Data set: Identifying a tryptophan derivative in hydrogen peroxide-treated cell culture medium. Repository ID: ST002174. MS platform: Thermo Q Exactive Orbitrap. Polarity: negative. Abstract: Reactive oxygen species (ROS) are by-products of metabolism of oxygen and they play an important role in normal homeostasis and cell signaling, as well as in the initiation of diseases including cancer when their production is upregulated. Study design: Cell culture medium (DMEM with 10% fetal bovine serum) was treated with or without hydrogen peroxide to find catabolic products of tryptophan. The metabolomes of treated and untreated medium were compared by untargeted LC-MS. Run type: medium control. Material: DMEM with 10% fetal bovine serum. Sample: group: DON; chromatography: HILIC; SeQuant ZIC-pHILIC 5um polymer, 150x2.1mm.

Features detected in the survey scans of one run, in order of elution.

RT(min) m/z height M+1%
14.80 336.869 3.1e4 -
14.80 96.985 3.1e4 -
14.80 254.991 3.0e4 -
14.80 296.922 2.6e4 -
14.80 374.899 2.5e4 -
14.80 238.879 2.3e4 -
14.82 272.914 1.0e5 -
14.82 187.024 8.7e4 -
14.82 145.050 3.4e4 -
14.82 218.944 2.4e4 -
14.82 125.023 2.3e4 -
14.85 252.915 2.3e5 -
14.85 216.918 1.3e5 -
14.85 96.977 1.1e5 -
14.85 176.932 4.4e4 -
14.85 238.901 3.4e4 -
14.87 272.922 6.0e4 -
14.87 330.892 4.3e4 -
14.87 253.914 2.3e4 -
14.92 271.925 6.3e4 22
14.94 96.976 1.6e5 -
14.94 132.867 7.6e4 -
14.94 118.950 5.3e4 -
14.94 94.963 4.2e4 -
14.94 176.935 3.2e4 -
14.94 426.880 2.9e4 -
14.96 175.024 1.6e5 6
14.96 166.998 4.1e4 -
14.99 216.928 5.7e4 -
14.99 254.913 3.5e4 -
15.01 194.946 7.8e4 -
15.01 209.009 7.4e4 12
15.01 94.997 4.5e4 -
15.01 134.865 2.7e4 -
15.03 96.942 7.3e4 -
15.08 205.035 5.1e4 -
15.08 96.941 4.8e4 -
15.08 96.986 3.2e4 -
15.10 91.039 6.5e4 -
15.10 170.996 5.1e4 -
15.10 234.913 4.8e4 -
15.13 252.924 1.2e5 -
15.13 152.926 7.7e4 -
15.15 139.006 3.4e4 -
15.15 312.891 2.4e4 -
15.17 133.013 5.4e4 -
15.17 330.902 3.6e4 -
15.19 91.039 7.1e4 -
15.22 195.033 3.7e4 -
15.24 158.943 6.0e4 -
15.24 96.951 2.9e4 -
15.24 147.029 2.3e4 -
15.27 244.997 3.5e4 -
15.29 136.949 8.9e4 -
15.38 94.963 4.5e4 -
15.38 96.951 2.6e4 -
15.38 180.951 2.5e4 -
15.40 96.976 9.5e4 -
15.40 161.008 5.5e4 -
15.40 305.058 3.4e4 -
15.43 304.061 3.4e4 -
15.45 154.965 2.0e5 -
15.50 176.941 5.0e4 -
15.50 96.986 2.6e4 -
15.59 248.023 3.7e4 -
15.59 336.899 2.4e4 -
15.61 136.961 4.3e4 -
15.68 126.903 2.2e4 -
15.80 579.028 7.4e4 22
15.80 93.018 5.6e4 -
15.80 166.965 3.7e4 -
15.82 192.512 9.2e4 15
15.82 193.011 7.8e4 13
15.84 173.008 2.7e4 -
15.84 408.016 2.3e4 -
15.87 129.018 4.1e4 -
15.94 94.996 5.1e4 -
15.96 93.018 5.6e4 -
15.98 240.871 3.9e4 -
15.98 238.870 2.9e4 -
15.98 237.871 2.7e4 -
15.98 234.872 2.5e4 -
16.03 174.954 5.1e4 -
16.08 208.934 1.3e5 -
16.08 114.935 1.1e5 -
16.12 174.954 5.7e4 -
16.12 93.018 5.4e4 -
16.12 210.931 4.5e4 -
16.19 196.928 3.8e4 -
16.19 286.912 2.5e4 -
16.26 114.935 1.2e5 -
16.26 174.954 6.4e4 -
16.26 192.919 4.7e4 -
16.31 93.018 5.3e4 -
16.40 92.024 3.1e4 -
16.42 224.916 3.1e4 -
16.47 94.997 5.2e4 -
16.49 93.018 5.0e4 -
16.63 196.928 3.6e4 -
16.70 106.040 2.5e5 5
16.70 107.035 8.9e4 -
16.70 132.056 2.4e4 -
16.75 272.883 7.9e4 -
16.89 94.963 4.7e4 -
16.91 195.905 6.3e4 -
16.93 165.019 1.4e5 8
16.98 91.039 8.5e4 -
16.98 94.996 5.1e4 -
17.05 91.039 8.2e4 -
17.05 93.018 5.8e4 -
17.14 131.993 2.7e4 -
17.19 107.035 8.3e4 -
17.19 174.954 7.8e4 -
17.21 94.992 1.7e5 -
17.21 93.018 5.6e4 -
17.21 92.024 4.6e4 -
17.26 194.939 4.0e4 -
17.28 94.962 5.1e4 -
17.30 91.039 8.6e4 -
17.30 174.954 7.0e4 -
17.35 94.992 1.8e5 -
17.35 93.018 5.2e4 -
17.35 94.997 5.1e4 -
17.42 94.996 3.0e4 -
17.42 91.005 2.2e4 -
17.44 91.039 8.4e4 -
17.47 174.954 6.4e4 -
17.47 94.963 4.5e4 -
17.51 94.992 1.9e5 -
17.54 117.928 3.7e4 -
17.58 94.962 4.9e4 -
17.60 107.035 6.7e4 -
17.65 93.018 5.3e4 -
17.70 91.039 8.5e4 -
17.77 216.919 2.4e4 -
17.79 174.954 7.3e4 -
17.84 132.867 5.2e4 -
17.84 310.902 2.9e4 -
17.88 93.018 5.5e4 -
17.88 94.996 5.2e4 -
17.91 94.997 4.8e4 -
17.91 134.864 2.9e4 -
17.93 94.963 4.5e4 -
17.93 132.983 2.8e4 -
17.95 203.834 2.2e4 -
18.04 246.930 2.9e4 -
18.04 107.035 2.3e4 -
18.07 196.976 3.3e4 -
18.16 195.905 1.1e5 8
18.16 152.970 3.7e4 -
18.16 192.911 3.1e4 -
18.18 272.883 1.1e5 -
18.18 117.928 7.3e4 -
18.18 143.915 2.4e4 -
18.20 180.957 7.1e4 -
18.20 114.933 2.8e4 -
18.23 262.907 2.3e4 -
18.25 222.915 6.1e4 -
18.25 75.993 3.5e4 -
18.30 93.018 5.5e4 -
18.30 228.932 2.8e4 -
18.30 188.954 2.6e4 -
18.46 114.932 1.2e5 -
18.53 84.008 1.6e5 -
18.62 232.924 1.4e5 -
18.62 114.935 1.1e5 -
18.65 174.954 8.3e4 -
18.72 155.946 2.3e4 -
18.74 91.039 1.0e5 -
18.74 214.832 2.7e4 -
18.74 194.868 2.2e4 -
18.76 93.018 5.9e4 -
18.76 94.996 5.2e4 -
18.81 265.057 5.3e4 -
18.81 145.128 2.4e4 -
18.83 225.004 3.8e4 -
18.83 327.078 2.9e4 -
18.83 107.035 2.5e4 -
18.85 83.024 7.0e4 -
18.85 251.062 3.5e4 -
18.87 319.063 2.0e5 -
18.87 313.186 6.0e4 13
18.87 229.080 5.5e4 11
18.87 169.097 4.6e4 13
18.87 237.124 4.0e4 13
18.87 91.005 2.5e4 -
18.87 291.055 2.3e4 -
18.87 230.075 2.3e4 -
18.87 193.104 2.2e4 -
18.89 185.090 1.6e5 7
18.89 203.088 1.2e5 13
18.89 219.066 9.3e4 7
18.89 94.963 5.6e4 -
18.89 265.048 2.7e4 -
18.91 93.018 6.8e4 -
18.91 96.984 3.7e4 -
18.96 285.038 3.2e4 -
18.98 146.965 1.1e5 -
18.98 243.081 3.7e4 -
19.00 118.917 2.3e4 -
19.02 80.964 7.0e4 -
19.07 105.935 1.7e5 -
19.09 94.996 5.5e4 -
19.13 173.957 1.3e5 -
19.13 93.018 5.7e4 -
19.22 313.931 1.1e5 -
19.22 174.954 7.6e4 -
19.22 94.963 4.9e4 -
19.27 236.953 2.8e4 -
19.34 310.902 2.6e4 -
19.43 93.018 5.4e4 -
19.43 192.919 2.6e4 -
19.43 176.941 2.5e4 -
19.70 76.990 4.3e4 -
19.79 107.035 1.0e5 -
19.79 83.024 7.9e4 -
19.79 132.056 2.4e4 -
19.79 145.051 2.3e4 -
19.79 91.029 2.2e4 -
19.81 293.063 2.2e4 -
19.83 120.971 6.8e4 -
19.83 93.018 5.6e4 -
19.83 156.077 4.6e4 -
19.83 94.963 4.5e4 -
19.83 173.063 2.6e4 -
19.85 174.107 2.4e5 5
19.85 195.086 2.2e5 -
19.85 213.084 5.5e4 12
19.85 174.101 5.0e4 -
19.85 379.207 2.6e4 -
19.85 132.085 2.3e4 -
19.87 94.996 5.3e4 -
19.87 173.144 3.5e4 -
19.87 347.216 2.4e4 -
19.87 91.036 2.4e4 -
19.90 182.115 2.9e4 -
19.92 229.062 6.0e4 -
19.92 223.092 2.5e4 -
19.94 182.109 7.7e4 -
19.94 235.079 5.0e4 -
19.94 369.198 2.7e4 -
19.94 245.087 2.3e4 -
19.94 295.034 2.3e4 -
19.96 138.092 1.5e5 -
19.96 205.094 1.0e5 -
19.96 146.965 6.0e4 -
19.96 178.059 4.1e4 -
19.98 239.070 2.8e4 -
19.98 357.225 2.2e4 -
20.00 94.963 5.2e4 -
20.00 253.077 3.2e4 -
20.03 118.917 3.3e4 -
20.05 174.954 8.2e4 -
20.13 83.024 8.0e4 -
20.16 92.024 4.5e4 -
20.18 94.963 4.6e4 -
20.36 194.939 3.2e4 -
20.49 94.996 4.9e4 -
20.54 94.962 4.8e4 -
20.54 91.005 2.3e4 -
20.61 93.018 5.7e4 -
20.70 93.018 5.4e4 -
20.75 94.997 4.8e4 -
20.75 91.037 2.4e4 -
20.79 94.963 4.4e4 -
20.81 91.005 2.3e4 -
20.88 194.939 3.6e4 -
20.91 93.018 5.8e4 -
20.93 91.039 1.1e5 -
20.93 212.834 2.5e4 -
21.11 91.037 2.3e4 -
21.16 150.937 2.3e4 -
21.18 94.962 4.6e4 -
21.18 194.939 3.4e4 -
21.23 93.018 5.6e4 -
21.25 174.954 5.9e4 -
21.25 92.024 4.1e4 -
21.28 98.966 8.0e4 -
21.32 210.931 2.9e4 -
21.41 208.934 6.9e4 -
21.46 194.939 2.8e4 -
21.48 78.958 4.9e4 -
21.53 194.939 3.3e4 -
21.62 93.018 5.5e4 -
21.71 194.939 2.8e4 -
21.76 148.961 6.0e4 -
21.76 168.948 2.8e4 -
21.78 91.039 1.1e5 -
21.83 134.960 3.8e4 -
21.88 194.939 3.1e4 -
21.95 93.018 5.6e4 -
21.99 174.954 5.2e4 -
21.99 91.037 2.4e4 -
22.01 93.018 5.9e4 -
22.08 98.966 7.4e4 -
22.11 174.954 5.1e4 -
22.11 194.939 3.1e4 -
22.18 194.939 3.4e4 -
22.22 93.018 6.0e4 -
22.29 106.040 2.4e5 -
22.29 83.024 7.9e4 -
22.34 174.954 5.0e4 -
22.34 407.902 2.5e4 -
22.45 174.954 5.3e4 -
22.45 94.996 5.0e4 -
22.45 91.037 2.5e4 -
22.50 194.939 3.4e4 -
22.54 107.035 6.7e4 -
22.54 91.005 2.4e4 -
22.57 328.925 8.9e4 -
22.57 93.018 5.8e4 -
22.57 122.035 2.5e4 -
22.66 406.903 1.1e5 -
22.70 94.997 4.0e4 -
22.75 80.964 6.3e4 -
22.77 93.018 5.9e4 -
22.77 194.939 3.8e4 -
22.80 174.954 5.1e4 -
22.84 114.935 1.0e5 -
22.89 154.959 5.2e4 -
22.91 172.969 1.7e5 -
22.94 91.039 1.2e5 -
22.94 188.954 3.0e4 -
22.98 314.886 3.5e4 -
23.05 250.948 8.7e4 -
23.12 107.035 3.3e4 -
23.17 93.018 6.0e4 -
23.24 98.966 7.4e4 -
23.35 98.966 7.3e4 -
23.35 254.919 4.5e4 -
23.37 118.008 5.8e4 -
23.42 94.997 4.4e4 -
23.70 98.966 7.4e4 -
23.72 160.909 7.6e4 -
23.72 157.908 4.7e4 -
23.75 156.907 2.2e5 -
23.75 158.908 7.4e4 -
23.79 121.939 2.5e4 -
23.84 116.958 5.7e4 -
23.86 286.047 5.0e4 -
23.91 146.965 2.4e5 -
23.91 247.912 2.3e4 -
23.97 120.971 2.0e5 -
23.97 93.018 6.5e4 -
23.97 94.962 4.4e4 -
23.97 91.005 2.5e4 -
24.00 194.952 4.7e4 -
24.00 132.867 3.9e4 -
24.03 105.935 1.9e5 -
24.03 140.965 1.7e5 11
24.03 134.984 8.8e4 -
24.03 94.996 4.8e4 -
24.03 182.931 2.3e4 -
24.05 100.000 1.2e5 -
24.05 93.018 7.6e4 -
24.05 204.913 6.5e4 -
24.05 160.964 6.1e4 -
24.08 180.957 2.0e5 -
24.08 222.914 1.9e5 -
24.08 158.934 1.1e5 -
24.08 98.966 7.8e4 -
24.08 240.949 2.9e4 -
24.08 91.036 2.8e4 -
24.08 196.866 2.6e4 -
24.11 200.957 1.9e5 -
24.11 262.907 1.5e5 -
24.11 328.879 1.4e5 -
24.11 266.929 1.4e5 -
24.11 246.930 1.2e5 -
24.11 122.991 1.1e5 -
24.11 332.901 7.6e4 -
24.11 158.943 7.6e4 -
24.11 101.980 7.3e4 -
24.11 352.894 7.2e4 -
24.11 118.950 5.5e4 -
24.11 330.871 5.3e4 -
24.11 196.935 4.4e4 -
24.15 283.906 1.2e5 -
24.15 346.888 1.1e5 -
24.15 250.920 1.1e5 -
24.15 394.851 8.9e4 -
24.15 238.913 8.6e4 -
24.15 436.835 4.2e4 -
24.18 311.891 1.9e5 -
24.18 356.885 1.4e5 -
24.18 409.867 9.1e4 -
24.21 185.970 2.0e5 -
24.21 417.856 1.4e5 -
24.21 166.995 1.3e5 -
24.21 905.064 1.0e5 -
24.21 224.906 9.6e4 -
24.21 264.899 7.9e4 -
24.21 194.646 7.5e4 -
24.21 258.909 7.3e4 -
24.21 246.898 7.3e4 -
24.21 101.060 5.8e4 -
24.21 94.996 4.7e4 -
24.25 74.268 2.0e5 -
24.25 364.874 1.5e5 -
24.25 219.175 1.3e5 -
